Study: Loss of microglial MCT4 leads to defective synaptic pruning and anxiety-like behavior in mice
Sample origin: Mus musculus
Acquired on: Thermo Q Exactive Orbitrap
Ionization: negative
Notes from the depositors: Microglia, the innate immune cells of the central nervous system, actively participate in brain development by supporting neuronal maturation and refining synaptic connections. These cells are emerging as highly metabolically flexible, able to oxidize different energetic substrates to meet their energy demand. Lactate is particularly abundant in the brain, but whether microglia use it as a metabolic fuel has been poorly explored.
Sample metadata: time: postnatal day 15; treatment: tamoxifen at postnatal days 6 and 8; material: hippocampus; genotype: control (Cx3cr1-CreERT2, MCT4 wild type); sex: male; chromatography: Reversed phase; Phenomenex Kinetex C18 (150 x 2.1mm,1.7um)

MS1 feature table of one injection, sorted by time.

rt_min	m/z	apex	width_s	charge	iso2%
1.75	247.137	8.7e3	3	-	-
1.75	211.046	6.2e3	2	-	-
1.75	186.121	6.1e3	2	-	-
1.75	165.055	5.9e3	6	-	-
1.75	111.044	5.1e3	2	-	-
1.76	249.077	8.7e4	2	-	-
1.76	241.144	6.0e4	2	-	-
1.76	315.181	4.6e4	2	-	-
1.76	303.145	3.9e4	1	-	-
1.76	185.081	2.4e4	2	-	-
1.76	159.084	1.8e4	3	-	-
1.76	261.025	7.9e3	2	-	-
1.76	197.154	6.6e3	3	-	-
1.76	269.139	9.4e4	2	-	-
1.76	255.088	7.7e4	2	2	-
1.76	285.134	2.0e4	2	-	-
1.76	253.111	1.2e4	2	-	-
1.77	199.133	3.8e4	3	-	-
1.78	259.166	8.7e4	1	-	-
1.78	240.160	7.9e4	3	1	-
1.78	249.153	6.2e4	1	-	-
1.78	157.068	5.8e4	4	-	-
1.78	241.057	5.6e4	2	-	-
1.78	118.925	5.4e4	14	-	-
1.78	143.070	4.4e4	22	-	-
1.78	339.002	3.2e4	4	-	-
1.78	369.228	2.1e4	3	-	-
1.78	177.094	1.9e4	4	-	-
1.78	287.063	1.7e4	2	-	-
1.78	261.060	1.5e4	4	-	-
1.78	136.890	1.4e4	4	-	-
1.78	301.078	1.4e4	2	-	-
1.78	225.007	1.4e4	3	-	-
1.78	199.169	1.2e4	34	-	-
1.78	118.931	1.2e4	19	-	-
1.78	267.160	1.1e4	3	-	-
1.78	139.039	8.7e3	11	-	-
1.78	381.102	8.4e3	2	-	-
1.78	171.065	6.9e3	8	-	-
1.78	137.060	5.5e3	3	-	-
1.78	187.133	6.3e4	2	-	-
1.78	307.065	6.2e4	4	-	-
1.78	367.031	2.7e4	4	-	-
1.78	185.154	1.7e4	17	-	-
1.78	242.985	1.5e4	68	-	-
1.78	221.085	1.3e4	2	-	-
1.78	381.047	1.3e4	4	-	-
1.78	211.133	1.2e4	5	-	-
1.78	122.023	8.4e3	10	-	-
1.78	261.153	6.6e3	3	-	-
1.79	243.160	8.1e4	2	-	-
1.79	175.079	4.8e4	4	-	-
1.79	213.149	2.9e4	2	-	-
1.79	353.031	2.9e4	2	-	-
1.79	321.080	2.4e4	4	-	-
1.79	237.116	1.7e4	4	-	-
1.79	255.160	1.3e4	3	-	-
1.79	219.175	1.2e4	30	-	-
1.79	137.023	1.0e4	12	-	-
1.79	304.070	9.7e3	5	-	-
1.79	588.330	9.4e3	3	-	-
1.79	271.119	8.6e3	2	-	-
1.79	317.124	8.2e3	2	-	-
1.79	194.988	6.5e3	8	-	-
1.80	363.060	8.3e4	4	1	-
1.80	297.134	6.1e4	2	-	-
1.80	223.100	5.8e4	4	-	-
1.80	239.087	5.6e4	5	-	-
1.80	114.935	5.3e4	5	-	-
1.80	222.065	5.2e4	5	-	-
1.80	114.933	4.5e4	61	-	-
1.80	239.093	3.9e4	7	-	-
1.80	343.140	3.6e4	2	-	-
1.80	357.155	3.6e4	1	-	-
1.80	162.099	3.4e4	9	-	-
1.80	163.078	2.8e4	5	-	-
1.80	93.000	2.8e4	6	-	-
1.80	139.075	2.8e4	2	-	-
1.80	223.045	2.4e4	5	-	-
1.80	209.085	2.3e4	4	-	-
1.80	239.057	1.7e4	4	-	-
1.80	279.048	1.6e4	4	-	-
1.80	155.070	1.6e4	7	-	-
1.80	281.121	1.6e4	2	-	-
1.80	209.111	1.4e4	5	-	-
1.80	251.113	1.4e4	12	-	-
1.80	215.092	1.3e4	17	-	-
1.80	380.050	1.2e4	3	-	-
1.80	131.070	1.2e4	18	-	-
1.80	239.100	1.2e4	5	-	-
1.80	141.054	1.2e4	11	-	-
1.80	71.271	1.2e4	5	-	-
1.80	102.955	1.1e4	6	-	-
1.80	353.070	1.0e4	2	-	-
1.80	159.065	9.9e3	9	-	-
1.80	213.185	9.2e3	3	-	-
1.80	138.018	8.9e3	11	-	-
1.80	355.028	8.1e3	2	-	-
1.80	126.055	7.0e3	13	-	-
1.80	345.049	7.6e4	9	1	-
1.80	76.968	6.2e4	5	-	-
1.80	377.076	6.2e4	4	1	-
1.80	267.072	6.1e4	6	-	-
1.80	152.967	5.1e4	6	-	-
1.80	276.053	4.2e4	6	-	-
1.80	223.063	3.4e4	5	-	-
1.80	503.108	2.9e4	3	1	-
1.80	253.144	2.1e4	2	-	-
1.80	436.988	2.0e4	2	-	-
1.80	134.955	1.6e4	5	-	-
1.80	360.066	1.6e4	8	-	-
1.80	150.001	1.1e4	3	-	-
1.80	167.070	9.2e3	6	-	-
1.80	367.085	9.0e3	3	-	-
1.80	155.081	8.6e3	3	-	-
1.81	185.117	8.4e4	2	-	-
1.81	329.233	4.1e4	2	-	-
1.81	408.990	1.4e4	5	-	-
1.81	375.042	1.1e4	3	-	-
1.82	164.926	1.7e4	16	-	-
1.82	227.165	1.4e4	3	-	-
1.82	383.051	8.7e4	3	1	-
1.82	176.969	7.6e4	5	-	-
1.82	397.066	7.0e4	3	1	-
1.82	369.035	6.1e4	6	1	-
1.82	346.960	5.6e4	3	-	-
1.82	323.030	5.4e4	4	-	-
1.82	206.979	5.3e4	3	-	-
1.82	295.137	5.2e4	2	-	-
1.82	285.099	4.4e4	6	-	-
1.82	364.933	4.0e4	3	-	-
1.82	307.052	3.8e4	3	-	-
1.82	281.088	3.8e4	5	-	-
1.82	130.963	3.7e4	4	-	-
1.82	178.965	2.7e4	5	-	-
1.82	191.983	2.7e4	4	-	-
1.82	518.069	2.5e4	2	1	-
1.82	321.068	2.4e4	3	-	-
1.82	289.945	2.4e4	3	-	-
1.82	471.958	2.3e4	2	-	-
1.82	331.971	2.2e4	3	-	-
1.82	302.963	2.0e4	4	-	-
1.82	484.976	1.9e4	3	-	-
1.82	409.987	1.9e4	5	-	-
1.82	278.050	1.8e4	6	-	-
1.82	554.346	1.8e4	10	-	-
1.82	161.936	1.7e4	4	-	-
1.82	361.062	1.6e4	9	-	-
1.82	517.071	1.6e4	2	-	-
1.82	327.878	1.6e4	3	-	-
1.82	437.022	1.5e4	4	-	-
1.82	356.907	1.5e4	2	-	-
1.82	194.924	1.5e4	6	-	-
1.82	148.918	1.5e4	6	-	-
1.82	316.979	1.4e4	3	-	-
1.82	352.913	1.3e4	4	-	-
1.82	197.903	1.3e4	4	-	-
1.82	626.345	1.3e4	2	-	-
1.82	317.976	1.2e4	4	-	-
1.82	74.775	1.2e4	5	-	-
1.82	231.978	1.2e4	4	-	-
1.82	274.932	1.1e4	7	-	-
1.82	303.074	1.1e4	5	-	-
1.82	612.329	1.1e4	2	-	-
1.82	424.004	1.1e4	6	-	-
1.82	423.006	1.0e4	2	-	-
1.82	133.941	1.0e4	5	-	-
1.82	265.093	1.0e4	7	-	-
1.82	470.960	9.9e3	2	-	-
1.82	180.939	9.3e3	6	-	-
1.82	419.978	8.2e3	3	-	-
1.82	210.921	7.7e3	5	-	-
1.83	342.998	8.5e4	3	-	-
1.83	135.944	8.5e4	9	-	-
1.83	357.013	7.7e4	3	1	40
1.83	253.093	5.3e4	10	-	-
1.83	332.945	4.9e4	3	-	-
1.83	193.926	4.7e4	7	-	-
1.83	271.940	4.6e4	5	-	-
1.83	208.939	4.6e4	4	-	-
1.83	310.029	4.6e4	4	-	-
1.83	90.932	4.5e4	7	-	-
1.83	162.933	4.5e4	4	-	-
1.83	337.045	4.5e4	3	-	-
1.83	379.947	4.4e4	3	-	-
1.83	360.976	4.3e4	2	-	-
1.83	365.931	4.3e4	3	-	-
1.83	270.975	3.9e4	6	-	-
1.83	351.915	3.8e4	4	-	-
1.83	135.044	3.7e4	3	-	-
1.83	350.918	3.7e4	3	-	-
1.83	378.949	3.5e4	3	-	-
1.83	284.990	3.3e4	5	-	-
1.83	318.929	3.3e4	4	-	-
1.83	297.065	3.3e4	7	-	-
1.83	337.900	3.1e4	4	-	-
1.83	374.992	2.9e4	3	-	-
1.83	137.939	2.6e4	11	-	-
1.83	452.278	2.6e4	8	-	-
1.83	393.962	2.5e4	3	-	-
1.83	343.997	2.5e4	3	-	-
1.83	392.965	2.5e4	3	-	-
1.83	485.974	2.4e4	3	-	-
1.83	336.902	2.3e4	4	-	-
1.83	303.961	2.3e4	4	-	-
1.83	178.942	2.1e4	6	-	-
1.83	151.951	2.1e4	5	-	-
1.83	92.927	1.9e4	7	-	-
1.83	344.996	1.8e4	2	-	-
1.83	178.947	1.7e4	6	-	-
1.83	342.891	1.7e4	2	-	-
1.83	499.990	1.6e4	2	-	-
1.83	425.129	1.6e4	4	-	-
1.83	275.929	1.5e4	6	-	-
1.83	90.922	1.4e4	5	-	-
1.83	304.914	1.4e4	3	-	-
1.83	297.013	1.3e4	5	-	-
1.83	498.992	1.3e4	2	-	-
1.83	328.875	1.2e4	3	-	-
1.83	147.920	1.2e4	4	-	-
1.83	162.018	1.2e4	3	-	-
1.83	211.929	1.1e4	5	-	-
1.83	269.175	1.1e4	6	-	-
1.83	116.948	1.1e4	2	-	-
1.83	123.044	1.0e4	11	-	-
1.83	504.946	1.0e4	2	-	-
1.83	366.929	1.0e4	3	-	-
1.83	490.930	1.0e4	2	-	-
1.83	369.924	9.1e3	2	-	-
1.84	283.137	6.7e4	2	-	-
1.84	149.936	5.5e4	7	-	-
1.84	174.055	3.6e4	2	-	-
1.84	351.217	3.4e4	2	-	-
1.84	151.039	3.0e4	2	-	-
1.84	102.932	1.8e4	7	-	-
1.84	211.918	1.7e4	5	-	-
1.84	132.959	1.4e4	5	-	-
1.84	192.958	1.3e4	6	-	-
1.84	380.945	1.1e4	3	-	-
1.84	486.989	1.1e4	3	-	-
1.84	117.946	8.9e3	3	-	-
1.84	359.171	8.6e3	8	-	-
1.84	249.149	2.2e4	2	-	-
1.84	182.988	1.5e4	3	-	-
1.84	107.925	1.4e4	3	-	-
1.84	284.103	1.0e4	7	-	-
1.84	104.927	8.4e3	3	-	-
1.85	211.046	8.4e4	2	-	-
1.85	166.039	6.7e4	1	-	-
1.85	309.153	5.8e4	2	1	-
1.85	208.105	4.9e4	11	1	-
1.85	149.008	3.8e4	2	-	-
1.85	119.034	3.5e4	16	-	-
1.85	192.928	3.0e4	5	-	-
1.85	125.899	3.0e4	5	-	-
1.85	146.922	2.9e4	5	-	-
1.85	162.953	2.4e4	4	-	-
1.85	100.932	2.4e4	5	-	-
1.85	119.961	2.2e4	5	-	-
1.85	339.063	2.1e4	4	-	-
1.85	144.922	2.1e4	8	-	-
1.85	241.039	1.7e4	3	-	-
1.85	241.180	1.6e4	3	-	-
1.85	126.904	1.5e4	12	-	-
1.85	147.945	1.4e4	10	-	-
1.85	153.922	1.3e4	3	-	-
1.85	288.947	1.2e4	7	-	-
1.85	263.165	1.2e4	2	-	-
1.85	100.039	1.1e4	4	-	-
1.85	472.973	1.0e4	3	-	-
1.85	170.027	1.0e4	2	-	-
1.85	205.106	9.9e3	12	-	-
1.85	229.930	9.3e3	8	-	-
1.85	485.991	9.3e3	2	-	-
1.85	256.926	9.2e3	2	-	-
1.85	337.062	9.1e3	3	-	-
1.86	313.114	5.2e4	10	-	-
1.86	141.091	2.1e4	5	-	-
1.86	99.044	1.7e4	14	-	-
1.86	238.102	1.6e4	9	-	-
1.86	237.974	1.6e4	4	-	-
1.86	309.170	1.4e4	2	-	-
1.86	91.920	1.3e4	6	-	-
1.86	540.330	1.3e4	9	-	-
1.86	175.951	1.1e4	4	-	-
1.86	227.201	9.0e3	6	-	-
1.86	478.293	5.8e4	6	-	-
1.86	223.028	2.7e4	3	-	-
1.86	538.314	1.3e4	4	-	-
1.87	257.175	2.0e4	4	-	-
1.87	552.330	1.8e4	3	-	-
1.87	238.097	1.6e4	11	-	-
1.88	323.168	4.7e4	2	-	-
1.88	379.156	2.9e4	2	-	-
1.88	283.191	2.7e4	6	-	-
1.88	163.839	1.2e4	5	-	-
1.88	441.126	1.0e4	2	-	-
1.88	473.114	9.1e3	3	-	-
1.88	108.922	8.5e3	4	-	-
1.89	602.346	3.4e4	3	1	-
1.89	588.330	2.7e4	3	1	-
1.89	479.297	1.5e4	5	-	-
1.89	455.142	1.5e4	4	-	-
1.89	197.026	8.3e3	3	-	-
1.89	347.046	7.9e3	4	-	-
1.89	528.309	7.6e3	9	-	-
1.89	151.039	5.3e4	2	-	-
1.89	597.304	4.5e4	2	-	-
1.89	410.237	3.9e4	2	-	-
1.89	343.213	2.1e4	2	-	-
1.89	257.103	4.8e3	8	-	-
1.90	138.018	7.7e4	3	-	-
1.90	337.184	3.5e4	3	-	-
1.90	707.676	3.2e4	1	3	-
1.90	522.283	2.8e4	2	-	-
1.90	291.160	2.2e4	3	-	-
1.90	572.299	1.6e4	2	-	-
1.90	268.192	1.5e4	6	-	-
1.90	211.133	1.4e4	3	-	-
1.90	332.174	1.3e4	2	-	-
1.90	155.107	1.2e4	6	-	-
1.90	79.955	1.1e4	2	-	-
1.90	305.032	9.5e3	5	-	-
1.90	149.060	9.3e3	6	-	-
1.90	298.121	9.2e3	4	-	-
1.90	243.123	9.0e3	5	-	-
1.90	207.115	8.2e3	7	-	-
1.90	207.095	8.0e3	5	-	-
1.90	102.955	6.8e3	10	-	-
1.90	315.145	6.2e3	6	-	-
1.90	355.089	6.1e3	9	-	-
1.90	125.059	5.9e3	7	-	-
1.91	123.901	9.8e4	10	-	-
1.91	397.226	7.6e4	1	-	-
1.91	221.132	5.5e4	8	-	-
1.91	183.010	5.2e4	5	-	-
1.91	221.130	4.7e4	9	-	-
1.91	135.970	2.6e4	15	-	-
1.91	393.171	2.3e4	2	-	-
1.91	105.959	2.0e4	7	-	-
1.91	371.083	1.7e4	9	-	-
1.91	219.087	1.5e4	8	-	-
1.91	165.836	1.2e4	4	-	-
1.91	190.858	1.1e4	3	-	-
1.91	296.085	1.1e4	7	-	-
1.91	225.113	1.0e4	4	-	-
1.91	624.315	9.4e3	3	-	-
1.91	134.864	8.5e3	6	-	-
1.91	187.097	7.6e3	5	-	-
1.91	156.000	6.9e3	6	-	-
1.91	153.091	6.6e3	5	-	-
1.91	119.016	6.5e3	7	-	-
1.92	323.190	3.9e4	2	-	-
1.92	329.288	3.7e4	11	1	-
1.92	277.062	2.1e4	2	-	-
1.92	582.377	1.3e4	9	-	-
1.92	349.204	1.1e4	3	-	-
1.92	311.223	8.1e3	4	-	-
1.92	814.539	7.0e3	10	-	-
1.92	431.176	6.5e3	6	-	-
1.92	243.160	5.9e3	7	-	-
1.92	403.252	5.9e3	11	-	-
1.92	213.149	3.8e4	3	-	-
1.92	367.214	3.7e4	2	-	-
1.92	761.581	1.6e4	6	1	-
1.92	409.235	1.5e4	2	-	-
1.92	790.563	1.1e4	9	-	-
1.92	284.107	9.7e3	6	-	-
1.92	776.581	7.1e3	3	-	-
1.92	103.955	4.5e3	4	-	-
1.93	295.086	8.9e4	9	-	-
1.93	436.283	5.2e4	3	1	-
1.93	221.132	3.7e4	2	-	-
1.93	767.543	3.6e4	14	1	-
1.93	125.899	3.3e4	6	-	-
1.93	215.165	2.7e4	2	-	-
1.93	367.160	2.1e4	11	-	-
1.93	407.187	1.8e4	2	-	-
1.93	804.575	1.6e4	7	1	-
1.93	411.241	1.6e4	3	-	-
1.93	132.867	1.5e4	9	-	-
1.93	127.896	1.4e4	9	-	-
1.93	500.278	1.3e4	9	-	-
1.93	403.195	1.1e4	2	-	-
1.93	816.576	9.5e3	6	-	-
1.93	372.139	9.5e3	11	-	-
1.93	419.284	9.4e3	14	-	-
1.93	564.330	9.4e3	3	-	-
1.93	298.122	9.1e3	5	-	-
1.93	480.309	9.0e3	6	-	-
1.93	279.091	7.8e3	5	-	-
1.93	241.217	5.9e3	8	-	-
1.94	357.122	6.5e4	11	1	-
1.94	429.180	5.9e4	12	1	-
1.94	524.299	4.0e4	2	1	-
1.94	446.170	3.7e4	9	-	-
1.94	152.034	3.2e4	2	-	-
1.94	311.117	3.1e4	12	-	-
1.94	353.216	3.0e4	2	-	-
1.94	417.210	2.9e4	2	-	-
